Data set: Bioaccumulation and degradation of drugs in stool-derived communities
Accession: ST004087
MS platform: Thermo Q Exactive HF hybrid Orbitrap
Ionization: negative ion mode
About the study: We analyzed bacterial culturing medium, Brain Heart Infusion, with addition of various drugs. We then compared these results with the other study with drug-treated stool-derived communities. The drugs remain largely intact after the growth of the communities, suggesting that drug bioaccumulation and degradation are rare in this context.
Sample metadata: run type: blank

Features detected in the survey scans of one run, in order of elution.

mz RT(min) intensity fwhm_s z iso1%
260.917 1.46 2.9e4 2 - -
417.037 1.46 4.3e4 25 - -
118.925 1.46 3.0e4 9 - -
61.996 1.46 2.6e4 3 - -
433.012 1.47 3.5e4 8 - -
122.975 1.47 3.4e4 3 - -
123.008 1.47 2.9e4 3 - -
347.016 1.47 4.4e4 20 - -
110.024 1.47 4.2e4 4 - -
331.003 1.47 3.4e4 6 - -
339.838 1.47 3.1e4 3 - -
252.010 1.47 2.8e4 4 - -
146.971 1.47 2.7e4 3 - -
311.169 1.48 2.4e5 12 1 21
188.997 1.48 9.2e4 33 - -
233.004 1.48 6.3e4 20 - -
367.021 1.48 4.9e4 40 - -
145.008 1.48 4.3e4 19 - -
285.037 1.48 4.2e4 41 - -
327.027 1.48 4.2e4 14 - -
447.028 1.48 4.1e4 45 - -
411.046 1.48 3.5e4 39 - -
369.000 1.48 3.4e4 12 - -
361.032 1.48 2.8e4 5 - -
477.038 1.48 2.6e4 4 - -
92.995 1.48 1.6e5 50 - -
151.001 1.48 4.0e4 18 - -
435.028 1.48 3.6e4 6 - -
121.010 1.48 3.4e4 30 - -
82.040 1.48 3.4e4 3 - -
325.031 1.48 3.3e4 3 - -
161.002 1.48 3.0e4 3 - -
242.176 1.48 2.6e4 2 - -
347.034 1.49 6.5e4 27 - -
238.995 1.49 3.7e4 22 - -
425.025 1.49 3.3e4 7 - -
140.996 1.49 3.2e4 11 - -
325.185 1.50 2.0e5 32 1 20
279.008 1.50 5.0e4 42 - -
319.021 1.50 5.0e4 18 - -
263.014 1.50 4.9e4 45 - -
401.042 1.50 4.3e4 46 - -
255.008 1.50 3.0e4 3 - -
383.051 1.50 2.9e4 3 - -
379.003 1.50 2.5e4 4 - -
145.086 1.50 4.1e4 37 - -
357.019 1.50 3.4e4 12 - -
91.029 1.50 3.4e4 15 - -
469.031 1.50 3.2e4 3 - -
201.018 1.50 3.2e4 4 - -
143.071 1.50 3.0e4 5 - -
273.000 1.50 3.0e4 5 - -
163.021 1.50 2.9e4 8 - -
130.114 1.50 2.9e4 7 - -
174.926 1.50 2.8e4 4 - -
305.005 1.51 5.7e4 42 - -
189.017 1.51 5.1e4 38 - -
343.021 1.51 4.8e4 45 - -
415.022 1.51 4.5e4 14 - -
387.010 1.51 4.1e4 14 - -
283.002 1.51 4.0e4 28 - -
383.035 1.51 3.9e4 26 - -
183.007 1.51 3.8e4 25 - -
353.006 1.51 3.5e4 4 - -
359.016 1.51 3.3e4 11 - -
293.006 1.51 3.2e4 7 - -
373.032 1.51 3.1e4 5 - -
459.047 1.51 3.0e4 5 - -
162.017 1.51 2.9e4 4 - -
443.053 1.51 2.8e4 3 - -
201.124 1.51 2.6e4 3 - -
439.041 1.51 2.5e4 4 - -
297.153 1.51 8.9e4 8 - -
187.097 1.51 8.5e4 41 - -
199.002 1.51 4.0e4 9 - -
357.000 1.51 3.9e4 23 - -
417.019 1.51 3.7e4 9 - -
157.050 1.51 3.7e4 4 - -
336.993 1.51 3.6e4 8 - -
181.011 1.51 3.5e4 19 - -
233.024 1.51 3.5e4 7 - -
120.990 1.51 3.4e4 24 - -
215.051 1.51 3.4e4 4 - -
333.038 1.51 3.2e4 3 - -
289.886 1.51 2.9e4 6 - -
159.007 1.52 1.6e5 42 - -
267.026 1.52 4.7e4 15 - -
355.003 1.52 3.8e4 14 - -
411.029 1.52 3.8e4 5 - -
192.993 1.52 3.5e4 15 - -
401.006 1.52 3.0e4 7 - -
119.024 1.52 2.9e4 6 - -
209.004 1.53 2.1e5 77 - -
367.004 1.53 4.3e4 41 - -
301.048 1.53 4.0e4 43 - -
315.009 1.53 4.0e4 41 - -
248.999 1.53 3.9e4 11 - -
203.013 1.53 3.5e4 17 - -
419.016 1.53 3.4e4 29 - -
164.035 1.53 3.2e4 10 - -
375.845 1.53 3.1e4 3 - -
250.995 1.53 3.1e4 13 - -
453.019 1.53 2.9e4 5 - -
461.026 1.53 2.7e4 4 - -
179.012 1.53 2.7e4 4 - -
441.038 1.53 2.6e4 2 - -
431.034 1.53 2.5e4 2 - -
509.045 1.53 2.4e4 2 - -
305.216 1.53 2.3e5 8 1 19
207.008 1.53 8.9e4 25 - -
253.031 1.53 5.1e4 49 - -
135.006 1.53 5.0e4 46 - -
265.031 1.53 4.8e4 21 - -
264.992 1.53 4.3e4 55 - -
379.022 1.53 4.1e4 43 - -
269.042 1.53 4.0e4 44 - -
263.035 1.53 3.3e4 4 - -
309.019 1.53 3.3e4 6 - -
141.066 1.53 2.1e4 3 - -
319.232 1.54 1.2e5 8 - -
337.013 1.54 5.0e4 18 - -
427.041 1.54 4.5e4 32 - -
202.998 1.54 4.3e4 20 - -
329.043 1.54 3.5e4 3 - -
325.031 1.54 3.4e4 1 - -
451.022 1.54 3.3e4 7 - -
167.016 1.54 3.1e4 5 - -
427.022 1.54 3.0e4 3 - -
375.010 1.54 2.7e4 2 - -
441.020 1.54 2.7e4 6 - -
164.996 1.54 2.4e4 3 - -
313.012 1.54 4.8e4 35 - -
401.025 1.54 4.4e4 48 - -
317.043 1.54 4.3e4 41 - -
261.018 1.54 4.3e4 19 - -
182.007 1.54 4.3e4 6 - -
320.999 1.54 4.1e4 6 - -
433.031 1.54 3.6e4 25 - -
397.014 1.54 3.6e4 36 - -
399.047 1.54 2.8e4 3 - -
165.019 1.55 1.2e5 15 - -
205.029 1.55 8.7e4 35 - -
349.030 1.55 4.2e4 29 - -
192.023 1.55 4.0e4 2 - -
297.018 1.55 3.6e4 3 - -
409.050 1.55 3.5e4 13 - -
421.013 1.55 3.4e4 4 - -
197.002 1.55 2.6e4 6 - -
415.041 1.55 3.9e4 7 - -
195.030 1.55 3.2e4 3 - -
248.922 1.55 3.2e4 3 - -
123.008 1.55 2.7e4 5 - -
164.016 1.56 4.3e4 17 - -
329.006 1.56 3.0e4 9 - -
169.011 1.56 2.8e4 3 - -
158.987 1.56 2.4e4 2 - -
155.012 1.56 5.2e4 31 - -
377.044 1.56 3.6e4 18 - -
126.019 1.56 3.2e4 5 - -
423.029 1.56 3.1e4 4 - -
185.081 1.56 3.1e4 3 - -
201.040 1.56 2.8e4 2 - -
581.527 1.56 2.5e4 2 - -
369.019 1.57 6.6e4 23 - -
267.010 1.57 6.2e4 23 - -
217.013 1.57 5.2e4 38 - -
254.990 1.57 4.7e4 48 - -
196.022 1.57 4.2e4 11 - -
187.038 1.57 3.6e4 6 - -
477.038 1.57 3.5e4 11 - -
68.984 1.57 3.2e4 40 - -
463.023 1.57 2.9e4 12 - -
449.025 1.57 2.4e4 2 - -
159.939 1.57 2.3e4 2 - -
127.000 1.57 2.4e5 37 - -
251.015 1.57 5.3e4 45 - -
142.995 1.57 5.0e4 37 - -
69.005 1.57 3.5e4 27 - -
109.029 1.57 2.9e4 2 - -
167.016 1.57 2.7e4 4 - -
115.003 1.58 5.7e4 44 - -
285.000 1.58 5.4e4 18 - -
199.002 1.58 4.5e4 7 - -
265.031 1.58 3.8e4 6 - -
187.002 1.58 3.5e4 17 - -
365.007 1.58 3.4e4 13 - -
168.991 1.58 3.2e4 11 - -
383.051 1.58 2.8e4 4 - -
114.989 1.59 5.7e4 30 - -
265.011 1.59 5.3e4 47 - -
395.035 1.59 4.7e4 36 - -
411.029 1.59 3.5e4 9 - -
429.020 1.59 3.4e4 12 - -
368.999 1.59 2.6e4 3 - -
142.981 1.59 2.5e4 5 - -
399.010 1.59 4.1e4 23 - -
421.032 1.59 3.0e4 4 - -
186.113 1.59 2.7e4 9 - -
395.016 1.59 2.7e4 5 - -
277.030 1.59 2.7e4 2 - -
124.954 1.59 2.5e4 2 - -
94.029 1.60 4.2e4 9 - -
375.028 1.60 3.7e4 14 - -
139.001 1.60 2.9e4 8 - -
187.928 1.60 2.6e4 2 - -
153.030 1.60 5.8e4 8 - -
249.019 1.60 4.6e4 24 - -
295.041 1.60 3.4e4 17 - -
162.016 1.61 3.0e4 4 - -
299.032 1.61 2.7e4 5 - -
189.040 1.62 1.0e5 9 - -
209.085 1.62 4.7e4 6 - -
345.038 1.62 4.1e4 38 - -
325.031 1.62 3.0e4 7 - -
184.993 1.62 2.8e4 2 - -
275.906 1.62 5.3e4 26 - -
391.023 1.62 3.3e4 14 - -
199.022 1.62 3.2e4 3 - -
316.874 1.62 2.6e4 3 - -
298.879 1.63 2.6e4 2 - -
143.071 1.63 2.6e4 5 - -
241.119 1.63 2.5e4 2 - -
118.040 1.63 3.5e4 3 - -
334.997 1.63 3.3e4 7 - -
415.041 1.63 2.9e4 4 - -
415.058 1.63 2.6e4 3 - -
381.036 1.63 2.4e4 4 - -
190.976 1.63 5.6e4 13 - -
267.874 1.63 3.6e4 10 - -
443.035 1.63 3.5e4 5 - -
164.035 1.63 3.0e4 3 - -
375.845 1.63 2.8e4 4 - -
192.023 1.63 2.7e4 6 - -
233.024 1.63 2.7e4 5 - -
140.996 1.64 2.9e4 3 - -
212.916 1.64 4.3e4 37 - -
108.045 1.64 3.7e4 21 - -
315.010 1.64 3.6e4 20 - -
292.896 1.64 3.0e4 13 - -
326.830 1.64 2.8e4 2 - -
145.086 1.64 2.8e4 15 - -
156.030 1.64 2.6e4 3 - -
265.877 1.65 8.7e4 25 - -
241.899 1.65 3.8e4 19 - -
231.087 1.65 3.6e4 3 - -
297.018 1.65 3.0e4 4 - -
336.993 1.65 2.8e4 3 - -
112.981 1.66 1.2e5 5 - -
180.066 1.66 9.4e4 69 - -
331.003 1.66 3.7e4 4 - -
252.994 1.66 3.5e4 5 - -
353.006 1.66 3.0e4 3 - -
469.031 1.66 2.8e4 2 - -
112.040 1.66 2.8e4 4 - -
98.955 1.66 2.7e4 3 - -
187.928 1.66 2.4e4 3 - -
451.040 1.66 2.3e4 3 - -
211.000 1.66 4.3e4 3 - -
150.001 1.66 3.1e4 10 - -
188.984 1.66 2.9e4 6 - -
155.874 1.66 2.3e4 4 - -
362.876 1.67 8.5e4 36 - -
110.024 1.67 3.7e4 19 - -
248.922 1.67 3.6e4 12 - -
294.831 1.67 3.1e4 3 - -
151.001 1.67 2.7e4 2 - -
329.025 1.67 2.6e4 2 - -
140.985 1.67 2.6e5 3 - -
459.048 1.67 3.1e4 5 - -
148.942 1.67 2.5e4 1 - -
185.082 1.67 2.4e4 2 - -
112.963 1.68 2.4e5 3 - -
263.014 1.68 3.1e4 9 - -
447.028 1.68 3.0e4 10 - -
163.014 1.68 2.8e4 32 - -
248.999 1.68 2.7e4 2 - -
269.022 1.68 2.7e4 2 - -
295.041 1.68 2.1e4 5 - -
94.980 1.68 5.3e4 2 - -
145.930 1.68 3.9e4 16 - -
94.029 1.68 3.0e4 1 - -
206.988 1.68 2.9e4 2 - -
404.846 1.68 2.9e4 3 - -
147.941 1.69 6.1e4 20 - -
272.883 1.69 4.9e4 40 - -
166.050 1.69 3.3e4 3 - -
330.958 1.69 2.9e4 3 - -
186.113 1.69 2.2e4 2 - -
112.989 1.70 6.9e4 8 - -
224.909 1.70 4.9e4 19 - -
192.933 1.70 3.8e4 22 - -
435.028 1.70 3.5e4 15 - -
261.018 1.70 3.1e4 4 - -
359.016 1.70 3.0e4 3 - -
320.999 1.70 2.8e4 6 - -
185.002 1.70 2.8e4 3 - -
289.886 1.70 2.6e4 7 - -
465.038 1.70 2.1e4 2 - -
207.918 1.70 2.4e5 35 - -
112.964 1.70 2.0e5 1 - -
229.010 1.70 3.6e4 10 - -
301.048 1.70 3.2e4 7 - -
199.002 1.70 3.0e4 2 - -
164.996 1.70 2.6e4 2 - -
389.026 1.70 2.6e4 2 - -
295.021 1.70 2.5e4 3 - -
327.859 1.70 2.5e4 2 - -
152.035 1.70 2.7e4 3 - -
238.995 1.70 2.5e4 2 - -
109.010 1.71 5.9e4 11 - -
184.993 1.71 3.3e4 16 - -
309.020 1.71 2.9e4 8 - -
298.943 1.71 2.4e4 1 - -
202.928 1.71 3.4e4 8 - -
367.040 1.71 3.2e4 13 - -
415.041 1.71 2.8e4 6 - -
156.030 1.71 2.7e4 5 - -
298.996 1.71 2.4e4 4 - -
157.050 1.71 2.1e4 5 - -
137.024 1.72 6.3e4 14 - -
377.025 1.72 3.1e4 1 - -
92.025 1.72 2.9e4 6 - -
109.029 1.72 2.3e4 1 - -
389.006 1.72 2.1e4 3 - -
312.095 1.72 4.5e4 6 - -
192.023 1.72 2.8e4 8 - -
124.954 1.72 2.3e4 3 - -
246.955 1.72 2.3e4 5 - -
333.001 1.72 2.3e4 2 - -
190.918 1.72 2.3e4 2 - -
190.978 1.73 5.7e4 6 - -
146.024 1.73 2.8e4 6 - -
201.124 1.73 2.7e4 5 - -
477.038 1.73 2.2e4 2 - -
363.876 1.73 3.0e4 9 - -
164.035 1.73 2.7e4 4 - -
196.022 1.73 2.6e4 1 - -
131.045 1.73 2.5e4 2 - -
256.921 1.73 2.5e4 5 - -
387.010 1.73 2.4e4 4 - -
139.986 1.73 2.3e4 9 - -
319.021 1.74 3.2e4 7 - -
417.019 1.74 3.2e4 5 - -
145.008 1.74 2.7e4 3 - -
248.999 1.74 2.7e4 4 - -
395.016 1.74 2.4e4 3 - -
449.044 1.74 2.2e4 1 - -
163.928 1.74 7.3e4 33 - -
109.010 1.74 5.1e4 2 - -
133.991 1.74 3.4e4 9 - -
169.061 1.74 3.0e4 2 - -
308.947 1.74 2.9e4 4 - -
427.022 1.74 2.6e4 6 - -
113.008 1.75 1.8e5 3 - -
318.976 1.75 1.1e5 7 - -
146.972 1.75 4.1e4 7 - -
385.013 1.75 2.9e4 5 - -
265.031 1.75 2.8e4 6 - -
329.006 1.75 2.7e4 7 - -
357.000 1.75 2.6e4 1 - -
358.846 1.75 5.3e4 24 - -
190.882 1.75 4.6e4 5 - -
137.986 1.75 4.3e4 15 - -
265.011 1.75 3.5e4 9 - -
298.918 1.75 3.1e4 7 - -
112.989 1.76 6.8e4 5 - -
148.918 1.76 6.0e4 15 - -
190.879 1.76 5.7e4 16 - -
276.992 1.76 4.2e4 11 - -
126.019 1.76 3.3e4 16 - -
298.879 1.76 2.8e4 5 - -
89.925 1.76 2.7e4 2 - -
463.022 1.76 2.5e4 5 - -
191.928 1.76 5.7e4 18 - -
502.762 1.76 3.4e4 5 - -
115.070 1.76 2.6e4 2 - -
375.028 1.76 2.2e4 1 - -
218.988 1.76 2.1e4 6 - -
105.017 1.77 4.1e4 38 - -
134.014 1.77 3.9e4 20 - -
61.009 1.77 3.4e4 12 - -
297.018 1.77 2.7e4 3 - -
399.027 1.77 2.7e4 7 - -
384.846 1.77 7.4e4 29 - -
100.953 1.77 4.1e4 33 - -
482.790 1.77 3.4e4 11 - -
141.030 1.77 3.4e4 7 - -
334.997 1.77 2.8e4 5 - -
433.013 1.77 2.6e4 2 - -
238.995 1.77 2.5e4 3 - -
231.029 1.77 2.2e4 4 - -
167.046 1.77 2.2e4 2 - -
141.984 1.77 2.1e4 3 - -
459.048 1.78 2.9e4 2 - -
243.007 1.78 2.8e4 2 - -
283.002 1.78 2.6e4 7 - -
210.884 1.78 2.3e4 4 - -
103.919 1.78 4.7e4 43 - -
185.007 1.78 2.4e4 4 - -
293.006 1.78 2.3e4 2 - -
